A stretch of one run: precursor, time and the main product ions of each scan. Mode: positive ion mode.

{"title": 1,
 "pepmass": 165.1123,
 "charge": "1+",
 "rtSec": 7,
 "peak_mz": [83.0250, 89.0613, 95.0873, 103.0771, 121.0684, 121.0777, 122.0855, 123.0811, 123.0933, 124.0775, 125.0741, 125.0840, 125.1088, 137.0725, 149.0255, 149.0732],
 "i": [4, 19, 5, 43, 4, 16, 4, 7, 13, 6, 7, 53, 5, 8, 26, 100]}

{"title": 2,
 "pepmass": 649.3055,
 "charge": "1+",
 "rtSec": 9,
 "peak_mz": [111.0454, 155.0703, 156.0750, 173.0834, 180.9427, 194.2305, 217.1072],
 "i": [18, 100, 8, 17, 4, 5, 34]}

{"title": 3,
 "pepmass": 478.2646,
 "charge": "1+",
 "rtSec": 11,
 "peak_mz": [111.0457, 155.0702, 156.0748, 173.0835, 217.1065, 389.1858, 433.2065, 434.2093, 478.2652],
 "i": [11, 68, 6, 14, 14, 10, 100, 22, 50]}

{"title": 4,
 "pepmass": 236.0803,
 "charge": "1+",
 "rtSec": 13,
 "peak_mz": [90.9781, 111.0457, 155.0702, 156.0757, 163.0277, 169.9330, 173.0810, 183.9119, 193.0971, 201.9225, 203.9415, 213.9226, 214.0856, 214.9264, 219.9331, 231.9369, 236.0803],
 "i": [7, 8, 38, 4, 15, 18, 9, 17, 9, 28, 18, 100, 12, 7, 13, 16, 40]}

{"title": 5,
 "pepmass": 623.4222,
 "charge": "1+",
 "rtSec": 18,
 "peak_mz": [114.0916, 158.1174, 159.1209, 289.2118, 290.2150],
 "i": [22, 73, 6, 100, 18]}

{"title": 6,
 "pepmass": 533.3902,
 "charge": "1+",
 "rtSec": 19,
 "peak_mz": [114.0916, 115.0949, 158.1175, 159.1209, 245.1858, 246.1891, 289.2119, 290.2151],
 "i": [100, 7, 55, 5, 38, 6, 76, 14]}

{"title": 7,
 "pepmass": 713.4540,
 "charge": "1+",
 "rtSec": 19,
 "peak_mz": [114.0916, 158.1175, 176.1281, 177.1315, 202.1436, 289.2118, 333.2382],
 "i": [5, 17, 100, 9, 24, 23, 5]}

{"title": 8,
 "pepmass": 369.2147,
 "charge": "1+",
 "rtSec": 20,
 "peak_mz": [114.0916, 158.1175, 176.1280, 177.1316, 194.0942, 202.1436, 238.1202, 239.1235, 240.1171, 289.2117, 290.2150, 369.2147],
 "i": [13, 31, 81, 6, 10, 26, 100, 14, 26, 28, 5, 19]}

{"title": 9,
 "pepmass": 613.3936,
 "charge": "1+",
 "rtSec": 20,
 "peak_mz": [114.0916, 158.1175, 159.1210, 289.2118, 290.2150],
 "i": [28, 86, 7, 100, 16]}

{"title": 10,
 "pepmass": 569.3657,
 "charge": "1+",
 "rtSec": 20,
 "peak_mz": [114.0916, 115.0949, 158.1175, 159.1211, 245.1858, 289.2119, 290.2151],
 "i": [87, 5, 77, 6, 25, 100, 14]}

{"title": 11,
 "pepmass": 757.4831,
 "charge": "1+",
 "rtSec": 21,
 "peak_mz": [114.0915, 158.1175, 176.1281, 177.1316, 202.1437, 220.1541, 289.2118, 333.2383],
 "i": [5, 17, 100, 9, 27, 4, 23, 6]}

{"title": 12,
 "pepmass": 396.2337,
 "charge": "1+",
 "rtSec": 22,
 "peak_mz": [85.0290, 100.0761, 114.0916, 145.0496, 145.1097, 158.1175, 176.1281, 177.1316, 202.1437, 203.1472, 289.2118, 396.2314],
 "i": [9, 16, 15, 6, 10, 35, 100, 11, 27, 4, 20, 6]}

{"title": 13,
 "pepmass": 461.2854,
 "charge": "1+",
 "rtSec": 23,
 "peak_mz": [114.0916, 115.0950, 155.0701, 158.1175, 159.1210, 173.0808, 176.1281, 202.1436, 217.1068, 289.2119, 290.2155, 329.1378, 330.1911, 373.1638, 461.2866],
 "i": [98, 6, 6, 100, 8, 9, 52, 30, 8, 54, 5, 30, 5, 11, 11]}

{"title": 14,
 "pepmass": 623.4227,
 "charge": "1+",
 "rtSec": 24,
 "peak_mz": [114.0916, 158.1175, 159.1210, 289.2119, 290.2152],
 "i": [20, 61, 6, 100, 18]}

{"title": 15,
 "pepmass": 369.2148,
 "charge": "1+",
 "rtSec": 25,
 "peak_mz": [114.0916, 158.1175, 176.1280, 177.1316, 194.0942, 202.1437, 238.1202, 239.1236, 240.1171, 289.2118, 290.2151, 369.2148],
 "i": [14, 32, 84, 7, 12, 25, 100, 14, 27, 28, 5, 19]}

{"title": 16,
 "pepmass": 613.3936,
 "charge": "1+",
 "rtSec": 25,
 "peak_mz": [114.0916, 158.1175, 159.1209, 289.2118, 290.2151],
 "i": [24, 79, 7, 100, 14]}

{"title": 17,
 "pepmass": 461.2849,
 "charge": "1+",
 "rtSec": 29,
 "peak_mz": [114.0915, 136.0636, 155.0703, 158.1175, 159.1211, 173.0834, 176.1307, 202.1468, 217.1068, 289.2121, 461.2852],
 "i": [54, 4, 16, 100, 9, 6, 5, 8, 28, 9, 30]}

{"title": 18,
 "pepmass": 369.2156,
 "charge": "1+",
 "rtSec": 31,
 "peak_mz": [114.0915, 127.0774, 153.1091, 158.1175, 176.1280, 177.1316, 194.0974, 202.1436, 238.1202, 239.1235, 240.1213, 289.2121, 290.2201, 369.2165],
 "i": [28, 4, 5, 51, 76, 6, 11, 26, 100, 14, 24, 27, 5, 21]}

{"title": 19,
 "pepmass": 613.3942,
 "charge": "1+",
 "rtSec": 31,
 "peak_mz": [114.0917, 158.1175, 159.1213, 289.2119, 290.2153],
 "i": [26, 75, 5, 100, 14]}

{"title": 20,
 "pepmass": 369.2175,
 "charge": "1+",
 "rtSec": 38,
 "peak_mz": [114.0929, 125.0166, 158.1197, 176.1280, 177.1341, 194.0974, 202.1469, 238.0983, 238.1203, 239.1235, 240.1213, 289.2120, 369.2168],
 "i": [29, 6, 45, 78, 6, 11, 23, 6, 100, 15, 19, 23, 20]}

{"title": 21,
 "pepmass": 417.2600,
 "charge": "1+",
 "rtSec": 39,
 "peak_mz": [111.0458, 114.0916, 115.0962, 129.0561, 155.0701, 158.1176, 159.1228, 167.1251, 173.0808, 175.0888, 192.0768, 193.0818, 193.1001, 209.1035, 210.1236, 217.1086, 329.1425, 417.2588],
 "i": [10, 100, 9, 5, 23, 98, 10, 12, 51, 9, 54, 5, 30, 26, 50, 6, 5, 32]}

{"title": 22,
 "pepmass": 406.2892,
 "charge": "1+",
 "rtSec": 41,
 "peak_mz": [114.0916, 155.0723, 158.1175, 159.1207, 289.2119, 290.2150, 389.1803],
 "i": [29, 6, 83, 8, 100, 20, 5]}

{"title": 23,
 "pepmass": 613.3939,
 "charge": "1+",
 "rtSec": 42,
 "peak_mz": [114.0916, 158.1175, 159.1230, 289.1816, 289.2119, 290.2153],
 "i": [28, 96, 6, 5, 100, 14]}

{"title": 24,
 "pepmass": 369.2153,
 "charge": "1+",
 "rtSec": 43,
 "peak_mz": [114.0915, 158.1174, 176.1280, 177.1314, 183.0130, 194.0975, 197.0287, 198.0311, 202.1436, 238.1202, 239.1273, 240.1214, 240.9809, 241.0227, 249.0599, 259.0287, 275.0390, 289.2119, 290.2199, 293.0496, 294.0515, 337.0451, 355.0504, 369.2160],
 "i": [25, 36, 81, 7, 11, 10, 43, 8, 24, 100, 12, 22, 5, 14, 20, 6, 14, 28, 4, 25, 6, 4, 6, 24]}

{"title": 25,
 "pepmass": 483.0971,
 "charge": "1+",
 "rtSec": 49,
 "peak_mz": [133.1028, 158.1199, 176.1308, 183.0132, 184.0173, 208.9953, 227.0064, 229.0368, 249.0599, 250.0623, 275.0391, 276.0415, 293.0198, 293.0495, 294.0519, 295.0534, 311.0655, 337.0391, 338.0467, 355.0496, 356.0523, 357.0540],
 "i": [4, 9, 14, 35, 6, 7, 6, 8, 78, 17, 42, 11, 6, 100, 24, 7, 8, 30, 5, 39, 12, 5]}

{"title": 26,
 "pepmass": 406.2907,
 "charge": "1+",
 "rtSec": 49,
 "peak_mz": [114.0916, 155.0702, 158.1175, 159.1211, 263.0220, 289.2119, 290.2151, 335.0431, 389.1796],
 "i": [27, 12, 89, 9, 7, 100, 21, 5, 10]}

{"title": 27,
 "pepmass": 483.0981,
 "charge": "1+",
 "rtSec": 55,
 "peak_mz": [158.1196, 176.1294, 183.0158, 208.9955, 229.0366, 249.0365, 249.0598, 250.0618, 275.0388, 276.0453, 293.0197, 293.0495, 294.0519, 295.0520, 311.0660, 337.0390, 355.0500, 356.0545],
 "i": [8, 5, 31, 7, 6, 4, 72, 16, 39, 8, 5, 100, 22, 5, 8, 27, 42, 10]}

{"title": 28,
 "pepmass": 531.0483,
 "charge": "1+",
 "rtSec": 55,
 "peak_mz": [114.0917, 158.1196, 274.9529, 289.2167, 292.9625, 341.0055, 366.9855, 384.9426, 384.9889, 385.9996, 402.0000, 402.9995, 404.0027],
 "i": [26, 15, 14, 10, 17, 8, 8, 5, 100, 18, 12, 69, 13]}

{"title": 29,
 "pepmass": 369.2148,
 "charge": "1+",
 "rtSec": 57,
 "peak_mz": [114.0916, 158.1175, 176.1281, 177.1313, 194.0974, 197.0289, 202.1437, 238.1203, 239.1236, 240.1214, 240.9807, 241.0225, 249.0599, 275.0446, 289.2120, 293.0500, 369.2160],
 "i": [15, 33, 79, 5, 8, 15, 25, 100, 12, 24, 5, 7, 8, 4, 27, 13, 20]}

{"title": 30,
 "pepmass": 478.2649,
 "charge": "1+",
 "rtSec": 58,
 "peak_mz": [114.0930, 155.0725, 158.1176, 176.1281, 202.1436, 203.0229, 204.0292, 221.0329, 331.0706, 332.0795, 433.2144],
 "i": [8, 11, 15, 100, 26, 18, 7, 13, 16, 20, 6]}

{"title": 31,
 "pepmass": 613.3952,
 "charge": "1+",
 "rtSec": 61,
 "peak_mz": [114.0917, 158.1176, 159.1223, 289.2119, 290.2203],
 "i": [22, 83, 4, 100, 14]}

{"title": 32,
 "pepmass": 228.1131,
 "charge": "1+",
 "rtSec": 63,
 "peak_mz": [114.0916, 155.0723, 158.1175, 184.0869, 200.9200, 228.1130],
 "i": [100, 5, 32, 24, 5, 79]}

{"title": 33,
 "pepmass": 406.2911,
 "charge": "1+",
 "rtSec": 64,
 "peak_mz": [114.0917, 155.0725, 158.1175, 159.1233, 289.2119, 290.2155, 389.1796],
 "i": [24, 8, 84, 9, 100, 21, 9]}

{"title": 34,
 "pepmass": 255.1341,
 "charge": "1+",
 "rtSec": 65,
 "peak_mz": [89.0614, 107.0721, 114.0932, 121.0780, 149.0732, 150.0747, 167.0842, 174.1517, 193.1005, 194.1039],
 "i": [17, 17, 6, 4, 100, 10, 5, 4, 34, 6]}

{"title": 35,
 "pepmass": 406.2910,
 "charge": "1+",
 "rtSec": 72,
 "peak_mz": [114.0929, 155.0722, 158.1175, 159.1233, 173.0831, 289.2119, 290.2151, 389.1802],
 "i": [24, 11, 75, 6, 5, 100, 17, 10]}

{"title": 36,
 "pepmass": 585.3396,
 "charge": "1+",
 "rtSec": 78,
 "peak_mz": [114.0915, 123.0934, 149.0726, 158.1175, 159.1215, 193.1001, 219.0761, 220.0831, 245.1901, 341.1608, 342.1639, 585.3382],
 "i": [37, 10, 6, 100, 10, 17, 37, 4, 7, 36, 10, 32]}

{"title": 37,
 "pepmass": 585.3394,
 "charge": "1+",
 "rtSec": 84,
 "peak_mz": [114.0915, 123.0918, 149.0729, 158.1175, 159.1212, 193.0972, 219.0763, 220.0800, 245.1861, 341.1607, 342.1644, 585.3396],
 "i": [40, 11, 5, 100, 10, 21, 35, 6, 7, 50, 12, 30]}

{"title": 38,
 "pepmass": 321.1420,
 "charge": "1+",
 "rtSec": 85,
 "peak_mz": [111.0443, 114.0917, 129.0562, 155.0703, 158.1196, 173.0811, 199.0995, 217.1070, 261.1358, 321.1428],
 "i": [19, 33, 10, 39, 11, 51, 8, 88, 4, 100]}

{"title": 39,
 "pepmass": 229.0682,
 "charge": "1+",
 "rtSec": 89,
 "peak_mz": [84.9603, 114.0917, 115.0958, 155.0728, 158.1175, 192.9109, 197.0422, 203.0242, 210.9211, 229.0681],
 "i": [16, 100, 6, 7, 48, 15, 43, 6, 12, 14]}

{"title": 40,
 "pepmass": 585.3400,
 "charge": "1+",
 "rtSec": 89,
 "peak_mz": [114.0916, 123.0934, 149.0711, 158.1175, 159.1215, 193.1002, 219.0762, 220.0800, 245.1900, 341.1606, 342.1636, 585.3394],
 "i": [32, 12, 5, 100, 8, 15, 34, 5, 7, 42, 10, 36]}

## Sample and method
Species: Homo sapiens
MS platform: Q Exactive
Study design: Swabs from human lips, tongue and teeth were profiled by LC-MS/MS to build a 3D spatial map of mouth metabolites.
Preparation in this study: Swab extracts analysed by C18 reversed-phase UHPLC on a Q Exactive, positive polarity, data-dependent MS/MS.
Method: C18 RP-UHPLC, Q Exactive, positive mode
Material: mouth swab
Project: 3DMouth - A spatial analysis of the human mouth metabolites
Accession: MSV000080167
